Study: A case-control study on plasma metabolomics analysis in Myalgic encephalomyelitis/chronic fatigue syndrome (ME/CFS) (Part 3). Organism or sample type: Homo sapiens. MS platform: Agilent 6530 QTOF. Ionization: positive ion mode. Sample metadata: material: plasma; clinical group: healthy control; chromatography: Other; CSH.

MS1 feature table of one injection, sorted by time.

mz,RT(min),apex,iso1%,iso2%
269.247,5.97,2.6e3,-,-
669.621,5.98,1.2e4,37,-
1126.040,5.98,8.4e3,82,42
166.102,5.98,3.0e3,-,-
254.245,5.98,2.6e3,-,-
590.487,5.99,2.7e3,-,-
610.587,5.99,9.1e3,-,-
611.591,5.99,6.7e3,54,-
255.234,5.99,5.7e3,-,-
818.597,5.99,4.7e3,54,-
535.910,5.99,3.4e3,-,-
628.512,5.99,3.1e3,55,-
625.627,6.00,4.6e3,-,-
283.261,6.00,2.9e3,-,-
921.489,6.00,2.9e3,-,-
626.620,6.00,2.9e3,-,-
846.638,6.00,2.6e3,-,-
214.089,6.00,2.4e3,-,-
166.103,6.01,3.4e3,-,-
551.927,6.02,3.5e3,-,-
664.618,6.02,3.0e3,41,-
413.265,6.03,4.3e3,-,-
338.089,6.03,3.6e3,-,-
228.208,6.04,8.1e3,-,-
255.236,6.04,5.9e3,-,-
718.629,6.04,3.7e3,47,-
153.135,6.04,3.1e3,-,-
283.264,6.04,3.1e3,-,-
748.037,6.04,2.7e3,-,-
435.319,6.04,4.0e3,-,-
702.542,6.04,3.9e3,-,-
665.468,6.04,3.2e3,-,-
1048.820,6.04,3.0e3,-,-
440.216,6.05,3.9e3,-,-
258.099,6.05,3.7e3,-,-
302.144,6.05,3.0e3,-,-
684.559,6.05,2.7e3,-,-
206.092,6.05,2.6e3,-,-
156.113,6.06,1.0e4,-,-
200.075,6.06,3.9e3,-,-
338.094,6.06,3.6e3,-,-
703.554,6.06,3.3e3,-,-
219.206,6.06,3.0e3,-,-
217.104,6.06,2.7e3,-,-
151.097,6.06,2.7e3,-,-
269.248,6.06,2.4e3,-,-
122.056,6.07,1.2e4,-,-
228.105,6.07,4.4e3,-,-
686.559,6.07,2.4e3,-,-
187.060,6.08,1.0e4,-,-
426.201,6.08,4.9e3,-,-
493.407,6.08,4.4e3,-,-
744.606,6.08,2.5e3,-,-
870.664,6.08,2.5e3,-,-
774.587,6.09,1.0e4,-,-
367.266,6.09,9.2e3,-,-
794.602,6.09,4.9e3,-,-
242.121,6.09,3.7e3,-,-
940.281,6.09,3.3e3,67,-
390.281,6.09,3.2e3,-,-
780.595,6.09,3.2e3,-,-
944.460,6.09,2.9e3,54,-
435.323,6.09,2.9e3,-,-
381.285,6.09,2.8e3,-,-
464.380,6.09,2.8e3,-,-
246.241,6.09,2.7e3,-,-
942.459,6.09,2.4e3,-,-
368.422,6.09,2.4e3,-,-
841.634,6.09,4.7e3,-,-
896.680,6.09,3.8e3,-,-
480.391,6.09,3.3e3,-,-
939.286,6.09,3.0e3,-,-
938.282,6.09,2.7e3,-,-
300.149,6.10,4.6e3,-,-
860.618,6.10,3.4e3,-,-
214.091,6.10,3.4e3,-,-
592.951,6.10,3.1e3,52,-
544.921,6.10,2.5e3,-,-
267.254,6.11,4.8e3,-,-
440.221,6.11,2.6e3,-,-
884.504,6.12,4.8e3,69,95
178.119,6.12,4.1e3,-,-
533.903,6.12,2.8e3,-,-
864.649,6.13,5.1e3,-,-
228.108,6.13,4.0e3,-,-
766.573,6.13,4.0e3,-,-
707.496,6.13,2.7e3,-,-
136.065,6.13,2.7e3,-,-
694.633,6.13,7.9e3,59,-
255.233,6.13,5.4e3,-,-
784.590,6.13,4.7e3,-,-
323.191,6.13,2.5e3,-,-
301.288,6.13,2.5e3,-,-
199.171,6.13,2.4e3,-,-
865.618,6.14,4.2e3,68,-
770.612,6.14,3.7e3,-,-
435.318,6.14,3.1e3,-,-
821.634,6.14,2.6e3,-,-
464.373,6.15,3.5e3,-,-
206.090,6.15,3.4e3,-,-
254.243,6.15,3.0e3,-,-
748.039,6.15,3.0e3,-,-
1004.800,6.15,2.9e3,-,-
159.026,6.15,2.5e3,-,-
820.640,6.16,4.4e3,83,-
917.622,6.16,2.9e3,-,-
782.608,6.17,4.7e3,-,-
891.615,6.17,4.0e3,-,-
746.604,6.17,3.5e3,-,-
1099.322,6.17,3.2e3,79,83
1547.237,6.17,3.1e3,112,51
913.502,6.17,2.8e3,-,-
258.099,6.18,3.5e3,-,-
1550.206,6.18,5.6e3,79,40
891.608,6.18,4.9e3,-,-
792.625,6.18,4.7e3,-,-
165.112,6.18,3.7e3,-,-
893.606,6.18,2.4e3,-,-
754.578,6.19,6.9e3,46,-
566.943,6.19,2.8e3,-,-
548.925,6.19,2.6e3,-,-
1573.257,6.20,1.1e4,92,59
188.055,6.20,7.9e3,-,-
523.880,6.20,4.0e3,-,-
1102.877,6.20,3.4e3,65,-
936.532,6.20,3.4e3,-,-
1547.217,6.20,2.5e3,142,-
1599.267,6.21,1.1e4,105,51
228.105,6.21,4.5e3,-,-
352.248,6.21,3.9e3,-,-
835.646,6.21,3.5e3,-,-
480.389,6.21,3.1e3,-,-
520.884,6.21,2.9e3,-,-
868.558,6.22,1.2e4,41,44
826.627,6.22,3.9e3,-,-
350.262,6.22,3.7e3,-,-
1292.424,6.22,3.4e3,-,-
874.668,6.22,2.6e3,-,-
926.528,6.23,2.6e3,59,88
926.516,6.23,3.8e3,41,-
1602.253,6.23,3.5e3,-,-
166.105,6.23,3.3e3,-,-
894.582,6.23,3.0e3,73,-
638.652,6.23,2.5e3,-,-
856.637,6.23,2.4e3,-,-
1290.430,6.24,3.9e3,71,-
242.119,6.24,2.7e3,-,-
611.538,6.24,2.4e3,-,-
654.603,6.26,3.4e3,-,-
668.618,6.27,7.5e3,45,-
799.641,6.27,7.3e3,-,-
272.263,6.27,3.0e3,-,-
872.675,6.27,2.5e3,-,-
913.489,6.28,5.0e3,51,64
584.525,6.28,3.6e3,55,-
655.602,6.28,3.1e3,-,-
269.249,6.28,2.7e3,-,-
971.451,6.28,2.4e3,-,-
687.567,6.28,6.9e3,-,-
535.912,6.28,5.1e3,-,-
665.505,6.28,4.7e3,-,-
817.638,6.28,3.4e3,-,-
716.613,6.28,2.7e3,-,-
744.643,6.29,8.1e3,50,-
730.629,6.29,6.5e3,42,-
642.529,6.29,5.2e3,-,-
205.189,6.29,4.6e3,-,-
665.514,6.29,4.1e3,-,-
464.373,6.29,3.7e3,-,-
800.638,6.29,3.4e3,-,-
702.590,6.29,3.3e3,58,-
770.645,6.29,2.9e3,-,-
238.211,6.29,2.6e3,-,-
836.614,6.31,4.0e3,-,-
731.628,6.31,3.6e3,-,-
822.479,6.31,3.2e3,-,-
742.538,6.32,9.7e3,47,-
153.137,6.32,4.0e3,-,-
848.268,6.32,3.7e3,-,-
643.528,6.32,3.6e3,-,-
594.579,6.32,3.2e3,54,-
682.630,6.32,3.1e3,-,-
939.500,6.32,2.9e3,-,-
686.561,6.32,2.8e3,-,-
841.649,6.32,2.6e3,-,-
686.447,6.32,2.5e3,-,-
566.944,6.33,3.0e3,-,-
381.285,6.33,2.5e3,-,-
761.647,6.33,8.2e3,-,-
390.285,6.33,2.8e3,-,-
566.551,6.34,6.1e3,39,-
300.150,6.34,5.7e3,-,-
849.271,6.34,3.3e3,80,-
756.636,6.34,3.1e3,-,-
575.503,6.35,4.2e3,46,-
941.487,6.35,2.4e3,-,-
667.608,6.36,3.2e3,-,-
480.392,6.36,3.1e3,-,-
125.986,6.36,2.5e3,-,-
615.495,6.37,7.8e3,-,-
